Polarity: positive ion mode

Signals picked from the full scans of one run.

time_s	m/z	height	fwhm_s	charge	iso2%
1041	625.627	5.2e1	4	-	-
1041	537.506	5.1e1	15	-	-
1041	508.468	4.7e1	5	-	-
1041	742.678	3.3e1	3	-	-
1041	484.477	3.3e1	6	-	-
1041	313.229	2.4e1	5	-	-
1041	532.369	1.5e1	6	-	-
1042	589.526	7.7e1	14	-	-
1042	579.546	7.6e1	14	-	-
1042	659.596	7.0e1	5	-	-
1042	661.627	6.3e1	4	-	-
1042	157.080	4.5e1	10	-	-
1042	974.766	3.2e1	4	-	-
1042	629.555	6.7e1	5	-	-
1042	537.497	5.0e1	4	-	-
1043	574.516	8.1e1	32	-	-
1043	643.571	6.0e1	16	-	-
1043	657.581	5.4e1	4	-	-
1043	685.625	4.5e1	5	-	-
1043	469.910	4.4e1	4	-	-
1043	533.464	3.3e1	5	-	-
1043	401.924	2.9e1	16	-	-
1043	605.895	2.7e1	5	-	-
1043	339.323	1.9e1	4	-	-
1043	565.524	6.3e1	4	-	-
1043	482.451	3.3e1	6	-	-
1043	515.882	1.8e1	3	-	-
1044	700.641	5.7e1	11	-	-
1044	714.665	5.0e1	3	-	-
1044	544.469	3.6e1	12	-	-
1044	673.870	3.2e1	5	-	-
1044	741.853	2.7e1	2	-	-
1044	754.695	2.5e1	5	-	-
1044	656.595	7.1e1	18	-	-
1044	498.491	4.7e1	3	-	-
1044	422.333	4.5e1	4	-	-
1044	703.669	4.3e1	4	-	-
1044	542.548	4.1e1	6	-	-
1044	748.712	3.6e1	6	-	-
1044	742.710	3.0e1	8	-	-
1044	752.694	2.9e1	5	-	-
1044	974.789	2.7e1	5	-	-
1044	507.444	2.3e1	5	-	-
1044	491.407	1.9e1	3	-	-
1045	674.629	7.9e1	5	-	-
1045	692.681	7.8e1	17	-	-
1045	548.494	7.8e1	5	-	-
1045	659.609	6.7e1	16	-	-
1045	510.487	6.5e1	8	-	-
1045	720.709	6.1e1	7	-	-
1045	498.481	4.6e1	9	-	-
1045	514.518	2.4e1	5	-	-
1045	326.872	2.1e1	3	-	-
1045	651.839	1.8e1	4	-	-
1045	581.567	7.2e1	8	-	-
1045	526.521	6.4e1	5	-	-
1045	563.519	6.0e1	6	-	-
1045	555.550	5.4e1	16	-	-
1045	572.500	4.9e1	3	-	-
1045	712.650	4.8e1	16	-	-
1045	730.700	4.7e1	8	-	-
1045	802.780	3.2e1	5	-	-
1046	551.517	6.4e1	6	-	-
1046	599.522	4.6e1	3	-	-
1046	698.207	2.4e1	4	-	-
1046	186.143	1.7e1	5	-	-
1046	611.477	1.5e1	5	-	-
1046	658.592	8.0e1	4	-	-
1046	633.594	7.6e1	4	-	-
1046	506.452	4.4e1	5	-	-
1046	547.479	4.2e1	10	-	-
1046	497.480	2.9e1	4	-	-
1046	486.483	2.4e1	3	-	-
1046	685.191	2.3e1	7	-	-
1046	357.244	1.7e1	5	-	-
1047	692.668	7.8e1	6	-	-
1047	520.469	5.6e1	22	-	-
1047	613.540	5.1e1	9	-	-
1047	732.700	4.6e1	9	-	-
1047	900.762	2.3e1	4	-	-
1047	476.409	1.5e1	4	-	-
1047	619.584	7.5e1	3	-	-
1047	534.488	6.8e1	24	-	-
1047	615.541	6.2e1	7	-	-
1047	670.612	5.3e1	4	-	-
1047	838.818	4.8e1	5	-	-
1047	469.911	4.6e1	10	-	-
1047	921.709	3.3e1	8	-	-
1047	922.728	2.1e1	7	-	-
1047	880.743	1.6e1	4	-	-
1048	688.650	8.1e1	14	-	-
1048	577.531	6.4e1	5	-	-
1048	406.323	4.0e1	9	-	-
1048	511.492	3.6e1	7	-	-
1048	765.532	2.5e1	6	-	-
1048	499.492	2.1e1	6	-	-
1048	628.566	7.0e1	8	-	-
1048	643.578	6.9e1	7	-	-
1048	706.684	6.6e1	9	1	-
1048	586.516	6.0e1	5	-	-
1048	508.474	5.8e1	16	-	-
1048	611.611	5.5e1	8	-	-
1048	671.603	5.4e1	10	-	-
1048	730.683	5.2e1	6	-	-
1048	573.505	4.4e1	7	-	-
1048	466.416	2.3e1	6	-	-
1049	704.674	7.2e1	10	-	-
1049	716.672	5.4e1	10	-	-
1049	525.498	4.3e1	4	-	-
1049	569.576	3.8e1	5	-	-
1049	738.670	3.2e1	9	-	-
1049	742.672	2.7e1	4	-	-
1049	186.146	2.0e1	4	-	-
1049	427.292	1.5e1	4	-	-
1049	522.490	7.0e1	6	-	-
1049	702.849	6.4e1	8	-	-
1049	589.519	5.9e1	4	-	-
1049	625.620	5.4e1	9	-	-
1049	572.493	5.4e1	6	-	-
1049	742.484	5.2e1	8	-	-
1049	750.492	1.7e1	3	-	-
1050	601.518	6.5e1	7	-	-
1050	586.508	5.9e1	3	-	-
1050	698.632	5.3e1	7	-	-
1050	512.498	5.2e1	5	-	-
1050	583.573	5.0e1	9	-	-
1050	523.484	3.8e1	10	-	-
1050	571.475	3.7e1	9	-	-
1050	1042.776	2.4e1	7	-	-
1050	614.550	6.9e1	9	-	-
1050	510.494	6.8e1	10	-	-
1050	561.497	4.8e1	4	-	-
1050	605.898	3.0e1	9	-	-
1050	743.685	2.0e1	5	-	-
1051	603.547	7.4e1	13	-	-
1051	591.552	7.3e1	5	-	-
1051	663.635	7.1e1	13	-	-
1051	574.525	7.1e1	6	-	-
1051	763.504	3.7e1	4	-	-
1051	514.526	3.1e1	7	-	-
1051	519.447	3.1e1	7	-	-
1051	543.440	2.1e1	4	-	-
1051	529.413	1.8e1	5	-	-
1051	631.573	7.6e1	16	-	-
1051	690.669	7.0e1	8	-	-
1051	587.508	4.9e1	12	-	-
1051	531.410	4.7e1	5	-	-
1051	129.985	3.5e1	7	-	-
1051	513.500	2.1e1	7	-	-
1052	635.609	7.9e1	7	-	-
1052	637.614	7.8e1	4	-	-
1052	115.083	6.9e1	67	-	-
1052	700.642	6.2e1	6	-	-
1052	563.512	5.6e1	8	-	-
1052	549.501	5.6e1	6	-	-
1052	553.541	5.5e1	5	-	-
1052	720.689	4.5e1	4	-	-
1052	709.492	2.9e1	4	-	-
1052	743.486	2.8e1	4	-	-
1052	243.937	2.7e1	4	-	-
1052	478.428	2.7e1	4	-	-
1052	581.558	7.5e1	11	-	-
1052	617.554	7.5e1	9	-	-
1052	577.526	6.9e1	4	-	-
1052	565.528	6.6e1	6	-	-
1052	718.684	6.0e1	8	-	-
1052	551.516	5.5e1	3	-	-
1052	689.645	5.1e1	10	-	-
1052	532.467	4.9e1	10	-	-
1052	498.489	4.6e1	5	-	-
1052	541.538	3.8e1	9	-	-
1052	494.459	3.7e1	7	-	-
1052	559.475	3.5e1	8	-	-
1052	504.436	2.6e1	8	-	-
1052	855.789	1.8e1	3	-	-
1053	574.516	7.4e1	12	-	-
1053	512.507	5.5e1	5	-	-
1053	708.475	3.0e1	7	-	-
1053	468.440	2.3e1	4	-	-
1053	945.778	1.7e1	4	-	-
1053	600.534	7.0e1	15	-	-
1053	700.656	6.1e1	3	-	-
1053	704.673	6.1e1	4	-	-
1053	684.617	5.9e1	2	-	-
1053	338.336	4.9e1	4	-	-
1053	557.446	4.2e1	6	-	-
1053	796.596	2.9e1	7	-	-
1053	414.267	2.2e1	3	-	-
1053	750.789	2.1e1	6	-	-
1053	517.440	2.1e1	6	-	-
1054	661.617	6.5e1	11	-	-
1054	575.511	6.0e1	5	-	-
1054	702.655	6.0e1	6	-	-
1054	413.257	4.9e1	6	-	-
1054	728.684	4.8e1	8	-	-
1054	525.504	4.1e1	4	-	-
1054	653.536	3.1e1	4	-	-
1054	514.520	2.7e1	7	-	-
1054	464.401	2.2e1	6	-	-
1054	500.512	2.0e1	8	-	-
1054	614.539	6.4e1	5	-	-
1054	708.717	4.4e1	3	-	-
1054	186.141	2.3e1	4	-	-
1054	973.721	2.2e1	5	-	-
1054	478.425	1.8e1	4	-	-
1055	595.575	6.6e1	4	-	-
1055	599.506	4.2e1	5	-	-
1055	717.674	3.4e1	5	-	-
1055	656.580	5.9e1	5	-	-
1055	421.323	5.0e1	3	-	-
1055	547.485	3.7e1	4	-	-
1055	545.458	3.4e1	5	-	-
1055	511.479	3.1e1	6	-	-
1055	841.775	3.0e1	6	-	-
1055	517.432	2.0e1	3	-	-
1056	100.109	8.0e1	3	-	-
1056	615.542	4.9e1	8	-	-
1056	519.455	2.8e1	4	-	-
1056	487.360	2.7e1	5	-	-
1056	107.964	1.6e1	9	-	-
1056	654.610	6.4e1	4	-	-
1056	157.079	5.3e1	22	-	-
1056	671.604	5.1e1	6	-	-
1056	102.123	4.8e1	4	-	-
1057	535.480	4.0e1	9	-	-
1057	1006.717	3.6e1	6	-	-
1057	713.632	3.3e1	3	-	-
1057	401.932	3.2e1	10	-	-
1057	1013.800	2.5e1	3	-	-
1057	540.525	7.6e1	4	-	-
1057	655.566	4.5e1	7	-	-
1057	605.883	4.1e1	11	-	-
1057	938.746	4.1e1	11	-	-
1057	795.605	3.9e1	4	-	-
1057	129.988	2.8e1	4	-	-
1057	509.469	2.3e1	5	-	-
1058	730.682	5.1e1	4	-	-
1058	802.752	4.6e1	2	-	-
1058	945.810	3.8e1	6	-	-
1058	1142.701	3.5e1	5	-	-
1058	781.170	3.4e1	3	-	-
1058	523.488	3.1e1	6	-	-
1058	783.173	2.7e1	3	-	-
1058	752.712	2.2e1	4	-	-
1059	524.501	6.1e1	5	-	-
1059	714.660	5.4e1	7	-	-
1059	907.779	4.7e1	5	-	-
1059	922.734	4.6e1	7	-	-
1059	741.853	4.1e1	8	-	-
1059	406.318	3.9e1	11	-	-
1059	855.808	3.3e1	4	-	-
1059	515.875	2.4e1	2	-	-
1059	797.606	2.4e1	7	-	-
1059	635.865	2.2e1	4	-	-
1059	491.408	1.4e1	5	-	-
1059	548.500	7.7e1	8	-	-
1059	1042.776	7.5e1	8	-	-
1059	665.634	5.4e1	6	-	-
1059	469.908	4.9e1	4	-	-
1059	1382.690	3.0e1	4	-	-
1059	977.770	2.5e1	5	-	-
1059	326.872	2.2e1	4	-	-
1059	470.451	1.9e1	4	-	-
1060	643.573	5.7e1	5	-	-
1060	684.620	5.2e1	3	-	-
1060	802.775	4.9e1	5	-	-
1060	907.756	4.8e1	6	-	-
1060	1246.729	4.6e1	4	-	-
1060	921.709	4.2e1	6	-	-
1060	584.505	3.7e1	3	-	-
1060	447.895	3.2e1	5	-	-
1060	446.879	2.3e1	6	-	-
1060	703.852	1.9e1	4	-	-
1060	734.765	7.1e1	3	-	-
1060	1110.757	5.7e1	9	-	-
1060	572.496	5.5e1	6	-	-
1060	718.683	5.2e1	2	-	-
1060	870.757	4.3e1	10	-	-
1060	714.671	4.1e1	5	-	-
1060	787.799	2.8e1	6	-	-
1060	480.435	2.7e1	6	-	-
1060	839.814	2.4e1	5	-	-
1060	914.780	2.2e1	6	-	-
1061	637.621	7.7e1	5	-	-
1061	597.586	5.4e1	8	-	-
1061	643.583	5.2e1	4	-	-
1061	1178.743	5.1e1	7	-	-
1061	506.452	3.9e1	6	-	-
1061	741.646	2.5e1	3	-	-
1061	1210.686	2.3e1	5	-	-
1061	915.774	2.2e1	5	-	-
1061	536.499	7.4e1	3	-	-
1061	589.530	6.3e1	4	-	-
1061	716.672	5.3e1	6	-	-
1061	599.507	4.1e1	8	-	-
1061	697.613	3.7e1	5	-	-
1061	583.866	2.6e1	8	-	-
1061	487.343	1.8e1	5	-	-
1062	551.521	5.8e1	7	-	-
1062	720.711	5.0e1	8	-	-
1062	685.610	4.6e1	5	-	-
1062	653.644	4.5e1	7	-	-
1062	521.473	2.9e1	5	-	-
1062	577.525	7.6e1	13	-	-
1062	631.575	7.1e1	8	-	-
1062	671.602	6.0e1	4	-	-
1062	698.638	5.1e1	6	-	-
1062	561.500	5.0e1	8	-	-
1062	689.643	4.7e1	7	-	-
1062	556.559	4.2e1	3	-	-
1062	542.541	3.7e1	5	-	-
1062	754.685	3.2e1	5	-	-
1062	707.694	3.1e1	3	-	-
1063	692.680	7.0e1	11	-	-
1063	670.604	6.3e1	4	-	-
1063	553.528	6.3e1	9	-	-
1063	469.918	4.5e1	6	-	-
1063	571.468	3.0e1	3	-	-
1063	871.745	1.6e1	3	-	-
1063	595.569	7.5e1	9	-	-
1063	678.654	7.4e1	3	-	-
1063	651.644	6.7e1	11	-	-
1063	546.489	5.8e1	5	-	-
1063	575.506	5.5e1	6	-	-
1063	555.561	3.3e1	4	-	-
1063	537.895	3.2e1	11	-	-
1063	653.517	2.3e1	5	-	-
1063	243.933	2.0e1	4	-	-
1063	764.506	1.6e1	6	-	-
1064	645.586	7.1e1	5	-	-
1064	661.619	6.6e1	7	-	-
1064	563.517	6.3e1	15	-	-
1064	539.515	5.6e1	5	-	-
1064	669.592	5.4e1	5	-	-
1064	532.469	4.0e1	8	-	-
1064	695.495	2.3e1	5	-	-
1064	555.443	2.1e1	4	-	-
1064	916.787	1.7e1	4	-	-
1064	526.517	7.7e1	15	-	-
1064	673.616	6.3e1	9	-	-
1064	702.664	6.1e1	12	-	-
1064	629.558	5.8e1	5	-	-
1064	708.712	4.1e1	3	-	-
1064	482.451	3.6e1	5	-	-
1064	527.530	2.9e1	9	-	-
1064	749.689	2.1e1	3	-	-
1064	500.509	2.1e1	5	-	-
1064	571.578	1.8e1	5	-	-
1064	431.913	1.5e1	4	-	-
1065	672.613	7.7e1	7	-	-
1065	656.590	7.1e1	4	-	-
1065	628.561	7.0e1	10	-	-
1065	718.686	6.8e1	5	-	-
1065	657.590	6.7e1	6	-	-
1065	700.648	6.7e1	8	-	-
1065	728.689	3.8e1	4	-	-
1065	667.577	3.7e1	3	-	-
1065	722.722	3.6e1	5	-	-
1065	494.457	3.5e1	3	-	-
1065	498.497	3.4e1	10	-	-
1065	736.720	3.2e1	4	-	-
1065	509.475	3.0e1	3	-	-
1065	581.452	2.0e1	4	-	-
1065	500.501	1.7e1	6	-	-
1065	556.446	1.6e1	4	-	-
1065	107.968	1.5e1	4	-	-
1065	635.595	8.2e1	6	-	-
1065	591.543	8.0e1	25	-	-
1065	601.534	6.0e1	4	-	-
1065	691.657	5.9e1	8	-	-
1065	549.495	5.5e1	4	-	-
1065	586.514	5.5e1	5	-	-
1065	520.470	4.9e1	4	-	-
1065	679.669	4.6e1	8	-	-
1065	484.484	3.0e1	6	-	-
1065	746.730	2.8e1	5	-	-
1065	507.449	2.4e1	6	-	-
1065	903.729	2.3e1	4	-	-
1066	630.578	7.9e1	4	-	-
1066	603.542	7.3e1	8	-	-
1066	688.649	7.0e1	3	-	-
1066	581.564	6.7e1	6	-	-
1066	642.577	6.6e1	5	-	-
1066	575.515	6.6e1	3	-	-
1066	684.615	5.5e1	4	-	-
1066	585.484	5.3e1	5	-	-
1066	510.486	5.3e1	12	-	-
1066	721.552	5.1e1	4	-	-
1066	714.669	4.6e1	4	-	-
1066	129.984	3.1e1	7	-	-
1066	536.502	7.8e1	4	-	-
1066	659.596	7.7e1	7	-	-
1066	900.768	4.9e1	4	-	-
1066	654.571	4.8e1	6	-	-
1066	683.601	4.7e1	5	-	-
1066	583.585	4.4e1	3	-	-
1066	498.487	4.1e1	7	-	-
1066	492.433	3.2e1	10	-	-
1066	1006.721	2.5e1	3	-	-
1066	452.405	1.8e1	9	-	-
